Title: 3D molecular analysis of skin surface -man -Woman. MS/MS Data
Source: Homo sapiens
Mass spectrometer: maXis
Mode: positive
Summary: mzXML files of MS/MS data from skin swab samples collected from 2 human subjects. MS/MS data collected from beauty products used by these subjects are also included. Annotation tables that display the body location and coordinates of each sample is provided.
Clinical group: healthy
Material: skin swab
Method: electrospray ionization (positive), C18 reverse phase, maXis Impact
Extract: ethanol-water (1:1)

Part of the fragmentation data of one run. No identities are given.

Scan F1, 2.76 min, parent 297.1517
101.0556 = 37, 109.0665 = 29, 115.0552 = 36, 131.0480 = 36, 144.9235 = 33, 152.0450 = 33, 154.0786 = 31, 171.0422 = 35, 171.0708 = 30, 185.1358 = 35
193.1379 = 35, 197.0263 = 32, 199.0686 = 35, 201.0043 = 32, 202.1076 = 37, 211.0737 = 70, 212.0781 = 36, 230.0934 = 33, 237.0955 = 29, 239.0855 = 67
241.0950 = 30, 258.0726 = 39, 261.1265 = 33, 263.2162 = 39, 279.1384 = 100, 280.1394 = 54, 281.8272 = 35, 284.1848 = 30

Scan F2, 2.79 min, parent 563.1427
151.0332 = 33, 167.0664 = 30, 187.0715 = 34, 219.1012 = 35, 240.9374 = 29, 247.0547 = 32, 249.9943 = 29, 255.1239 = 37, 275.0433 = 30, 308.1451 = 36
309.1485 = 27, 317.1032 = 35, 335.9221 = 30, 337.0062 = 30, 341.1911 = 29, 347.1014 = 32, 358.0796 = 40, 387.1415 = 34, 416.1265 = 29, 446.3176 = 35
453.8238 = 32, 453.9128 = 42, 474.5004 = 38, 492.2586 = 29, 498.9526 = 43, 526.0483 = 34, 543.3062 = 32, 563.1402 = 100

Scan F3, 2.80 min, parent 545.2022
121.0418 = 22, 161.0576 = 21, 167.0755 = 26, 167.1168 = 21, 177.9901 = 21, 181.0446 = 24, 185.0519 = 22, 196.9397 = 21, 215.1252 = 23, 261.0156 = 20
343.1089 = 31, 357.0824 = 22, 390.1505 = 20, 402.1914 = 28, 403.1777 = 21, 482.2609 = 27, 489.9830 = 20, 498.4930 = 21, 499.4906 = 22, 500.9015 = 22
503.7917 = 22, 519.2015 = 21, 524.2424 = 20, 526.9889 = 34, 534.5858 = 25, 543.2662 = 26, 543.3147 = 20, 545.2022 = 100

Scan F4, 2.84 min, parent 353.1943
139.0501 = 22, 153.1217 = 19, 161.0956 = 17, 181.0724 = 22, 194.0017 = 20, 205.1589 = 23, 206.9386 = 22, 235.1286 = 16, 242.1901 = 19, 245.0508 = 29
271.0022 = 18, 271.6971 = 19, 273.1160 = 21, 274.1760 = 22, 276.9907 = 16, 292.1155 = 16, 307.2202 = 19, 308.1242 = 20, 318.0891 = 21, 320.1012 = 32
321.0943 = 26, 332.1432 = 21, 334.0609 = 25, 337.1707 = 20, 344.1861 = 25, 351.1701 = 66, 351.2068 = 17, 353.1925 = 100

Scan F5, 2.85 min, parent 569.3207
105.9406 = 60, 158.9257 = 65, 162.0568 = 53, 189.0145 = 54, 199.0960 = 51, 211.0670 = 61, 221.0912 = 65, 252.1290 = 58, 255.1176 = 57, 265.1018 = 54
266.1549 = 63, 267.1130 = 72, 267.1601 = 87, 295.1573 = 71, 322.8164 = 57, 323.1511 = 100, 330.1407 = 51, 330.9692 = 56, 363.1435 = 63, 380.9953 = 60
428.2417 = 54, 479.2721 = 77, 508.2908 = 57, 509.0897 = 52, 522.6577 = 84, 541.0792 = 73, 554.3569 = 52, 559.0428 = 81

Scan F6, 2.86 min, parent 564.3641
84.1080 = 55, 133.0869 = 62, 144.0766 = 67, 149.8592 = 60, 163.0692 = 56, 189.0473 = 61, 194.0433 = 56, 210.0649 = 59, 263.0806 = 52, 265.1764 = 62
273.1917 = 56, 294.1393 = 56, 309.1696 = 53, 321.1809 = 61, 323.1476 = 95, 324.1514 = 100, 387.1611 = 64, 480.2877 = 55, 485.1102 = 53, 489.1642 = 62
522.5170 = 64, 537.0641 = 56, 547.3335 = 100, 548.3287 = 91, 557.2375 = 62, 561.0820 = 67, 561.1245 = 53, 561.1793 = 53

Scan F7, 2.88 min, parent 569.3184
97.0275 = 20, 167.0688 = 19, 181.0470 = 20, 190.0143 = 22, 201.0127 = 19, 251.1409 = 24, 255.1048 = 21, 267.1246 = 20, 307.1502 = 18, 309.1694 = 19
312.2035 = 18, 323.1417 = 18, 330.9872 = 22, 331.1212 = 25, 340.1222 = 21, 352.0797 = 18, 415.0432 = 20, 443.0610 = 19, 464.0851 = 21, 473.0925 = 18
483.2358 = 18, 485.2195 = 22, 492.2718 = 24, 516.7150 = 22, 551.0864 = 19, 567.3449 = 23, 567.6910 = 22, 569.3136 = 100

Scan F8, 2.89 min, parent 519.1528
130.0668 = 66, 157.0147 = 69, 162.1758 = 87, 163.9776 = 66, 167.0678 = 77, 171.1150 = 90, 174.0258 = 72, 174.0666 = 89, 181.0697 = 77, 183.0594 = 80
199.0763 = 79, 213.1275 = 75, 221.0851 = 66, 233.0125 = 85, 247.1079 = 80, 268.0096 = 84, 277.9120 = 69, 283.1147 = 67, 291.1129 = 79, 309.0399 = 84
343.1125 = 79, 357.1371 = 98, 377.2405 = 97, 378.1300 = 85, 386.2374 = 80, 427.1427 = 67, 507.4833 = 98, 509.4981 = 100

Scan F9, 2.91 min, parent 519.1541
79.9181 = 75, 91.0515 = 71, 134.0413 = 78, 137.0625 = 70, 157.0820 = 73, 191.1104 = 71, 208.0823 = 86, 217.9803 = 65, 248.0911 = 73, 253.1252 = 65
260.1289 = 62, 263.0869 = 59, 263.1289 = 67, 284.0732 = 65, 296.0775 = 68, 307.1014 = 81, 326.1176 = 60, 341.1212 = 100, 355.1933 = 67, 357.1313 = 63
360.1498 = 67, 370.0933 = 86, 405.2541 = 63, 453.9636 = 78, 465.2519 = 65, 470.1149 = 67, 480.4794 = 67, 498.4992 = 83

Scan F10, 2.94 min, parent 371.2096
93.0294 = 27, 121.0987 = 22, 128.0705 = 20, 131.0583 = 28, 133.0593 = 19, 133.0997 = 36, 137.0634 = 27, 151.0699 = 22, 152.0842 = 21, 157.1020 = 19
159.0787 = 18, 160.0641 = 20, 191.1458 = 20, 201.0579 = 18, 207.0931 = 19, 209.1506 = 21, 229.1314 = 25, 239.1245 = 20, 257.1909 = 18, 259.0741 = 22
272.0612 = 19, 282.8871 = 25, 283.1449 = 18, 341.1800 = 21, 351.2252 = 22, 355.2383 = 22, 369.2215 = 100, 369.2643 = 21

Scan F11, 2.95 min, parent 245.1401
107.0845 = 22, 113.0235 = 15, 130.0215 = 19, 155.1030 = 17, 160.9591 = 14, 171.0994 = 41, 181.9034 = 17, 183.1028 = 22, 192.1407 = 20, 194.0515 = 27
208.1397 = 22, 209.1342 = 15, 211.1375 = 23, 213.1129 = 19, 227.1296 = 16, 228.1234 = 18, 229.1495 = 23, 243.2316 = 15, 245.1376 = 100

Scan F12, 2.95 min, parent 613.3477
137.0575 = 20, 151.0332 = 16, 156.0909 = 15, 182.0591 = 19, 199.0735 = 15, 203.8412 = 17, 240.1503 = 21, 263.0934 = 18, 267.1016 = 15, 267.1537 = 18
268.1562 = 15, 352.1843 = 15, 353.3018 = 16, 357.2101 = 15, 392.1537 = 17, 477.1656 = 17, 495.7438 = 17, 520.6852 = 23, 529.9852 = 15, 531.6954 = 21
548.7251 = 20, 553.1766 = 18, 595.4952 = 19, 604.2586 = 16, 606.5746 = 16, 609.9513 = 17, 611.3672 = 15, 613.3403 = 100
